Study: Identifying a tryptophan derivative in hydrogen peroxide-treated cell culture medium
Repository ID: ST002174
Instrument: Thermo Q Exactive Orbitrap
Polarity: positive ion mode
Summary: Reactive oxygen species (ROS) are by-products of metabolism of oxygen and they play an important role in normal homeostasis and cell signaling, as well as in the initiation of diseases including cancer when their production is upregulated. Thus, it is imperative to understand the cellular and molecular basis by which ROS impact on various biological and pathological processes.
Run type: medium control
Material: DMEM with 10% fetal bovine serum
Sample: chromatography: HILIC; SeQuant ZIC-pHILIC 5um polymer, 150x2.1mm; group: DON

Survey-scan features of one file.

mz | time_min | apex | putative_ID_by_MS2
440.315 | 2.67 | 7.4e5 |
792.588 | 2.67 | 7.3e5 |
453.404 | 2.67 | 7.2e5 |
101.060 | 2.67 | 5.5e5 |
746.569 | 2.67 | 5.4e5 |
806.567 | 2.67 | 5.2e5 |
794.625 | 2.67 | 5.2e5 |
300.198 | 2.70 | 2.1e6 |
364.356 | 2.70 | 1.6e6 |
362.341 | 2.70 | 1.5e6 |
425.372 | 2.70 | 1.0e6 |
256.850 | 2.70 | 6.5e5 |
244.190 | 2.70 | 6.3e5 |
504.336 | 2.70 | 4.9e5 |
338.341 | 2.73 | 1.1e7 |
399.249 | 2.73 | 5.4e6 |
312.325 | 2.73 | 2.4e6 |
354.336 | 2.73 | 1.7e6 |
310.309 | 2.73 | 1.4e6 |
352.320 | 2.73 | 1.0e6 |
452.321 | 2.73 | 8.0e5 |
226.180 | 2.73 | 7.9e5 |
384.771 | 2.73 | 6.9e5 |
405.289 | 2.73 | 5.9e5 |
449.264 | 2.73 | 5.5e5 |
174.127 | 2.77 | 2.0e7 |
284.294 | 2.77 | 4.9e6 |
326.304 | 2.77 | 4.1e6 |
376.258 | 2.77 | 1.5e6 |
347.247 | 2.77 | 1.2e6 |
350.304 | 2.77 | 1.1e6 |
308.294 | 2.77 | 1.1e6 |
307.189 | 2.77 | 1.0e6 |
466.174 | 2.77 | 9.6e5 |
360.325 | 2.77 | 8.6e5 |
369.346 | 2.77 | 6.6e5 |
328.320 | 2.80 | 9.8e6 |
393.285 | 2.80 | 6.3e6 |
293.190 | 2.80 | 1.3e6 |
306.278 | 2.80 | 1.2e6 |
348.289 | 2.80 | 9.6e5 |
371.247 | 2.80 | 9.3e5 |
500.378 | 2.80 | 8.9e5 |
305.174 | 2.80 | 7.2e5 |
322.200 | 2.80 | 6.6e5 |
408.367 | 2.80 | 5.2e5 |
294.206 | 2.80 | 5.2e5 |
300.289 | 2.83 | 2.0e7 | NAE 16:0, C18H37NO2 [M+H]+
282.278 | 2.83 | 3.0e6 |
272.200 | 2.83 | 1.5e6 |
259.190 | 2.83 | 1.4e6 |
432.237 | 2.83 | 1.4e6 |
307.216 | 2.83 | 1.2e6 |
387.191 | 2.83 | 1.0e6 |
279.231 | 2.83 | 9.6e5 |
270.278 | 2.83 | 8.4e5 |
703.574 | 2.83 | 6.9e5 |
295.226 | 2.83 | 5.9e5 |
286.237 | 2.83 | 5.4e5 |
404.206 | 2.86 | 4.0e7 | C22H30NO6+
387.179 | 2.86 | 2.7e7 |
331.216 | 2.86 | 1.5e7 |
149.023 | 2.86 | 3.2e6 |
105.070 | 2.86 | 2.5e6 | C8H9+
442.336 | 2.86 | 1.3e6 |
316.136 | 2.86 | 1.3e6 |
121.065 | 2.86 | 9.3e5 |
311.184 | 2.86 | 9.1e5 |
430.202 | 2.86 | 8.2e5 |
256.263 | 2.86 | 6.1e5 |
277.711 | 2.86 | 5.2e5 |
267.122 | 2.89 | 2.9e6 |
177.054 | 2.89 | 2.2e6 |
223.096 | 2.89 | 1.4e6 |
272.258 | 2.89 | 1.4e6 |
280.263 | 2.89 | 8.3e5 |
258.206 | 2.89 | 6.8e5 |
243.182 | 2.92 | 6.9e6 |
384.294 | 2.92 | 2.3e6 |
232.169 | 2.92 | 1.8e6 |
118.065 | 2.92 | 6.3e5 |
246.097 | 2.92 | 5.0e5 |
288.104 | 2.95 | 6.3e6 |
316.211 | 2.95 | 2.8e6 |
209.059 | 2.95 | 1.3e6 |
256.169 | 2.95 | 1.2e6 |
241.085 | 2.95 | 8.9e5 |
508.179 | 2.95 | 6.4e5 |
367.268 | 2.95 | 5.1e5 |
91.055 | 2.95 | 4.9e5 |
300.159 | 2.98 | 3.3e7 |
228.195 | 2.98 | 7.8e6 |
524.370 | 2.98 | 5.0e6 | LPC 18:0, C26H54NO7P [M+H]+
206.066 | 2.98 | 2.0e6 | C8H16NOS2+
331.204 | 2.98 | 1.6e6 |
295.180 | 2.98 | 1.3e6 |
116.053 | 2.98 | 1.2e6 |
335.211 | 2.98 | 8.6e5 |
218.066 | 2.98 | 5.0e5 |
309.226 | 3.01 | 2.8e6 | C15H33O6+
326.253 | 3.01 | 1.8e6 | C15H36NO6+
243.127 | 3.01 | 1.1e6 |
213.091 | 3.01 | 5.1e5 |
199.180 | 3.04 | 2.8e6 | C11H23N2O+
522.354 | 3.04 | 1.6e6 | LPC 18:1, C26H52NO7P [M+H]+
258.148 | 3.04 | 1.3e6 |
203.121 | 3.04 | 9.8e5 |
496.338 | 3.07 | 6.4e6 | LPC 16:0, C24H50NO7P [M+H]+
229.136 | 3.07 | 6.2e6 |
328.232 | 3.07 | 1.5e6 |
202.122 | 3.07 | 1.0e6 | C13H16NO+
351.155 | 3.07 | 6.8e5 |
225.196 | 3.09 | 1.8e7 | Dicyclohexylurea, C13H24N2O [M+H]+
251.185 | 3.09 | 7.0e6 |
187.126 | 3.09 | 3.9e6 |
284.206 | 3.09 | 2.3e6 |
178.035 | 3.09 | 1.7e6 |
220.046 | 3.12 | 1.6e6 |
88.022 | 3.12 | 1.5e6 |
267.180 | 3.12 | 8.9e5 |
194.117 | 3.12 | 5.1e5 |
88.076 | 3.15 | 1.4e6 |
213.102 | 3.15 | 8.2e5 |
223.153 | 3.15 | 6.7e5 |
213.159 | 3.17 | 8.4e7 | C11H21N2O2+
171.149 | 3.17 | 4.2e7 |
222.112 | 3.17 | 1.5e6 | C12H16NO3+
217.100 | 3.17 | 1.2e6 |
215.096 | 3.17 | 1.2e6 |
270.190 | 3.17 | 9.0e5 |
476.305 | 3.17 | 7.0e5 |
360.059 | 3.17 | 5.7e5 |
244.190 | 3.19 | 7.7e6 |
226.180 | 3.19 | 5.5e6 | C13H24NO2+
183.101 | 3.19 | 1.1e6 |
340.232 | 3.19 | 5.7e5 |
432.279 | 3.22 | 1.1e6 |
175.090 | 3.22 | 9.4e5 |
279.169 | 3.22 | 5.2e5 |
324.082 | 3.25 | 1.2e6 |
282.072 | 3.25 | 7.4e5 |
209.138 | 3.25 | 5.8e5 |
221.074 | 3.27 | 1.5e7 | 2-(4-Morpholinyl)benzothiazole, C11H12N2OS [M+H]+
193.143 | 3.27 | 5.3e6 | C9H21O4+
388.253 | 3.27 | 1.7e6 |
210.170 | 3.27 | 1.4e6 |
233.110 | 3.27 | 9.7e5 |
344.227 | 3.33 | 5.5e6 |
201.123 | 3.33 | 2.4e6 | C9H17N2O3+
245.185 | 3.33 | 1.2e6 |
179.063 | 3.33 | 1.1e6 |
165.031 | 3.33 | 9.4e5 |
230.174 | 3.33 | 7.1e5 |
327.200 | 3.33 | 6.9e5 |
142.097 | 3.33 | 6.9e5 |
187.107 | 3.33 | 6.1e5 |
184.108 | 3.33 | 5.5e5 |
300.201 | 3.36 | 4.5e7 | C12H30NO7+
283.174 | 3.36 | 1.6e7 |
157.133 | 3.36 | 8.2e6 | C8H17N2O+
159.112 | 3.36 | 4.3e6 |
156.138 | 3.36 | 3.3e6 |
265.164 | 3.36 | 2.9e6 |
215.138 | 3.36 | 1.0e6 |
274.273 | 3.36 | 7.8e5 |
262.164 | 3.36 | 6.5e5 |
167.106 | 3.36 | 5.2e5 |
239.148 | 3.38 | 1.3e8 | C10H23O6+
256.175 | 3.38 | 8.6e7 |
194.117 | 3.38 | 1.5e6 |
231.170 | 3.38 | 1.4e6 |
176.074 | 3.38 | 9.5e5 |
184.060 | 3.38 | 8.3e5 |
282.136 | 3.38 | 7.3e5 |
276.122 | 3.38 | 7.0e5 |
198.148 | 3.38 | 6.7e5 |
201.112 | 3.38 | 5.4e5 |
282.171 | 3.38 | 5.3e5 |
216.159 | 3.38 | 5.3e5 |
279.143 | 3.42 | 1.0e6 |
187.144 | 3.42 | 5.5e5 |
192.159 | 3.52 | 2.7e6 |
133.086 | 3.52 | 2.0e6 |
177.112 | 3.52 | 1.5e6 |
174.112 | 3.52 | 9.5e5 |
173.074 | 3.54 | 6.2e5 |
195.122 | 3.59 | 9.6e7 |
212.148 | 3.59 | 1.4e7 |
117.102 | 3.59 | 2.5e6 |
258.148 | 3.59 | 2.1e6 |
195.172 | 3.66 | 8.9e5 |
145.097 | 3.68 | 4.3e6 | C6H13N2O2+
143.118 | 3.68 | 4.1e6 |
114.091 | 3.68 | 4.0e6 |
165.048 | 3.68 | 9.0e5 |
267.144 | 3.68 | 7.3e5 |
142.086 | 3.68 | 6.8e5 |
160.075 | 3.75 | 2.9e6 |
152.016 | 3.75 | 7.0e5 |
181.026 | 3.83 | 3.3e6 | C5H10O5P+
198.052 | 3.83 | 1.8e6 |
235.117 | 3.85 | 8.2e5 |
167.993 | 3.94 | 6.2e5 |
151.096 | 4.00 | 2.3e7 |
168.123 | 4.00 | 1.0e7 |
130.086 | 4.00 | 1.4e6 |
100.076 | 4.02 | 1.8e6 |
89.060 | 4.07 | 1.7e6 |
151.032 | 4.13 | 8.0e5 |
98.072 | 4.17 | 6.5e5 |
221.016 | 4.22 | 7.5e5 |
86.061 | 4.24 | 5.8e5 |
233.914 | 4.27 | 6.9e6 |
237.910 | 4.27 | 1.2e6 |
296.043 | 4.27 | 1.1e6 |
181.108 | 4.27 | 7.7e5 |
324.845 | 4.27 | 7.5e5 |
322.846 | 4.27 | 5.6e5 |
144.982 | 4.29 | 2.2e7 |
130.966 | 4.34 | 6.4e5 |
174.054 | 4.36 | 3.0e6 |
131.081 | 4.40 | 1.3e7 |
88.076 | 4.40 | 4.0e6 |
159.112 | 4.40 | 1.9e6 |
89.071 | 4.45 | 5.8e6 |
146.060 | 4.47 | 1.6e6 |
79.022 | 4.55 | 2.6e7 |
123.031 | 4.55 | 2.1e6 |
123.055 | 4.60 | 2.1e8 |
124.052 | 4.60 | 1.5e6 |
119.060 | 4.60 | 4.9e5 |
123.081 | 4.64 | 7.8e5 |
122.981 | 4.66 | 6.1e5 |
123.080 | 4.68 | 2.1e6 |
167.092 | 4.72 | 3.5e7 |
97.040 | 4.72 | 4.2e6 |
123.080 | 4.72 | 2.1e6 |
263.095 | 4.85 | 1.3e6 |
170.117 | 4.89 | 9.7e5 |
73.077 | 4.91 | 6.6e5 |
98.072 | 4.91 | 6.6e5 |
69.045 | 4.91 | 5.8e5 |
126.066 | 4.96 | 2.5e6 |
188.128 | 4.96 | 5.1e5 |
158.154 | 4.98 | 7.0e5 |
148.096 | 5.00 | 1.8e6 | C6H14NO3+
130.086 | 5.00 | 1.6e6 |
202.180 | 5.16 | 5.6e6 | C11H24NO2+
121.040 | 5.21 | 5.6e5 |
139.050 | 5.23 | 7.4e5 |
134.081 | 5.30 | 1.8e6 | C5H12NO3+
106.087 | 5.32 | 6.4e5 |
168.065 | 5.48 | 1.0e6 | C8H10NO3+
229.154 | 5.48 | 7.8e5 |
269.106 | 5.85 | 1.5e6 |
268.103 | 5.94 | 1.5e7 |
269.100 | 5.96 | 1.8e6 |
134.027 | 5.98 | 2.0e7 | Thiazolidine-4-carboxylic acid, C4H7NO2S [M+H]+
138.034 | 5.98 | 1.0e7 |
88.022 | 5.98 | 5.0e6 |
91.026 | 5.98 | 2.6e6 |
92.037 | 6.00 | 6.0e5 |
132.065 | 6.07 | 2.5e6 |
220.117 | 6.13 | 2.2e7 |
305.123 | 6.13 | 2.0e7 |
242.099 | 6.17 | 3.4e6 |
83.061 | 6.17 | 1.2e6 |
154.061 | 6.20 | 3.3e7 |
150.112 | 6.20 | 6.5e6 |
215.138 | 6.20 | 5.3e5 |
171.149 | 6.24 | 1.8e6 | C9H19N2O+
136.062 | 6.26 | 5.3e6 |
137.059 | 6.26 | 6.2e5 |
328.138 | 6.32 | 1.7e6 |
237.086 | 6.32 | 8.3e5 |
350.120 | 6.41 | 7.9e5 |
338.165 | 6.41 | 5.8e5 |
114.066 | 6.52 | 4.7e6 |
162.076 | 6.52 | 5.1e5 |
185.110 | 6.57 | 5.6e5 |
166.050 | 6.65 | 1.3e6 |
166.046 | 6.72 | 1.9e6 |
120.057 | 6.72 | 8.9e5 |
176.070 | 6.72 | 7.8e5 |
294.154 | 6.74 | 8.1e6 |
316.136 | 6.74 | 2.3e6 |
301.171 | 6.74 | 1.4e6 |
188.031 | 6.74 | 8.0e5 |
118.065 | 6.77 | 2.1e6 |
131.049 | 6.77 | 9.3e5 |
341.155 | 6.77 | 8.6e5 |
144.081 | 6.77 | 6.3e5 |
207.112 | 6.77 | 6.2e5 |
166.125 | 6.79 | 2.3e6 |
166.086 | 6.81 | 2.0e8 |
176.113 | 6.81 | 9.0e7 |
120.081 | 6.81 | 7.8e7 |
103.054 | 6.81 | 6.8e6 |
331.128 | 6.81 | 2.1e6 |
115.087 | 6.81 | 7.8e5 |
154.061 | 6.81 | 6.2e5 |
276.143 | 6.81 | 5.5e5 |
129.104 | 6.83 | 2.6e7 |
175.110 | 6.83 | 6.7e6 |
111.081 | 6.83 | 2.1e6 |
128.101 | 6.83 | 1.4e6 |
149.059 | 6.83 | 9.0e5 |
107.049 | 6.83 | 8.8e5 |
167.083 | 6.83 | 6.8e5 |
73.077 | 6.86 | 8.9e5 |
98.072 | 6.86 | 6.6e5 |
203.222 | 6.86 | 5.0e5 |
171.112 | 6.88 | 1.4e6 | C8H15N2O2+
176.155 | 6.88 | 9.6e5 |
149.023 | 6.90 | 3.6e6 |
148.039 | 6.90 | 9.9e5 |
120.057 | 6.90 | 8.2e5 |
176.071 | 6.92 | 7.3e5 |
120.105 | 6.92 | 5.3e5 |
114.055 | 7.02 | 2.2e6 |
115.052 | 7.02 | 1.4e6 |
132.096 | 7.09 | 1.1e6 |
139.098 | 7.23 | 4.1e6 |
124.087 | 7.23 | 2.3e6 | C6H10N3+
221.091 | 7.23 | 7.7e5 |
132.074 | 7.25 | 1.5e6 |
177.087 | 7.27 | 3.1e6 |
168.076 | 7.27 | 3.1e6 |
132.074 | 7.32 | 2.2e6 |
86.082 | 7.32 | 5.9e5 |
139.089 | 7.32 | 5.8e5 |
86.111 | 7.32 | 5.6e5 |
134.106 | 7.34 | 7.0e5 |
231.073 | 7.34 | 5.7e5 |
139.119 | 7.36 | 5.6e7 |
209.091 | 7.36 | 5.1e6 | Kynurenine, C10H12N2O3 [M+H]+
138.116 | 7.36 | 2.2e6 |
192.065 | 7.36 | 5.1e5 |
132.130 | 7.38 | 2.3e6 |
132.074 | 7.38 | 2.2e6 |
132.075 | 7.38 | 1.9e6 |
86.083 | 7.38 | 5.8e5 |
86.112 | 7.38 | 5.8e5 |
132.129 | 7.43 | 2.2e6 |
139.148 | 7.43 | 5.1e5 |
312.110 | 7.47 | 4.9e5 |
204.122 | 7.49 | 1.7e6 | C9H18NO4+
132.130 | 7.51 | 8.7e5 |
132.075 | 7.51 | 8.2e5 |
130.050 | 7.56 | 1.6e6 |
131.047 | 7.58 | 1.3e7 |
85.042 | 7.58 | 1.3e6 |
291.069 | 7.58 | 1.3e6 |
237.086 | 7.58 | 5.7e5 |
137.046 | 7.60 | 3.9e6 |
269.087 | 7.60 | 1.4e6 |
87.094 | 7.62 | 2.3e6 |
106.087 | 7.64 | 8.7e5 |
318.124 | 7.64 | 6.8e5 |
86.082 | 7.68 | 9.2e5 |
132.074 | 7.70 | 2.3e6 |
91.107 | 7.72 | 5.6e5 |
132.102 | 7.74 | 2.0e8 |
86.097 | 7.74 | 6.5e7 |
139.119 | 7.74 | 5.7e7 |
133.099 | 7.74 | 1.1e7 |
87.100 | 7.74 | 4.1e6 |
87.094 | 7.74 | 3.8e6 |
138.116 | 7.74 | 1.8e6 |
92.111 | 7.76 | 2.1e7 |
69.070 | 7.76 | 1.1e6 |
132.074 | 7.78 | 2.4e6 |
118.086 | 7.81 | 2.3e7 |
86.082 | 7.81 | 9.7e5 |
139.089 | 7.81 | 6.5e5 |
139.149 | 7.83 | 5.9e5 |
139.090 | 7.83 | 5.0e5 |
280.138 | 7.85 | 3.8e6 |
132.129 | 7.85 | 2.1e6 |
86.111 | 7.85 | 8.4e5 |
86.082 | 7.85 | 5.0e5 |
302.120 | 7.90 | 9.9e5 |
286.152 | 7.90 | 6.6e5 |
132.130 | 7.92 | 6.0e5 |
156.037 | 7.95 | 8.8e5 |
150.024 | 7.95 | 5.9e5 |
156.107 | 7.98 | 8.9e5 |
150.058 | 8.00 | 6.1e7 |
133.032 | 8.00 | 1.2e7 |
109.063 | 8.00 | 4.4e6 |
158.068 | 8.00 | 3.9e6 |
155.069 | 8.00 | 3.8e6 |
104.053 | 8.00 | 3.3e6 |
151.055 | 8.00 | 1.0e6 |
83.061 | 8.00 | 1.0e6 |
107.066 | 8.00 | 7.3e5 |
102.055 | 8.00 | 4.9e5 |
156.072 | 8.02 | 8.7e7 |
138.048 | 8.02 | 1.6e7 |
139.050 | 8.02 | 5.9e6 |
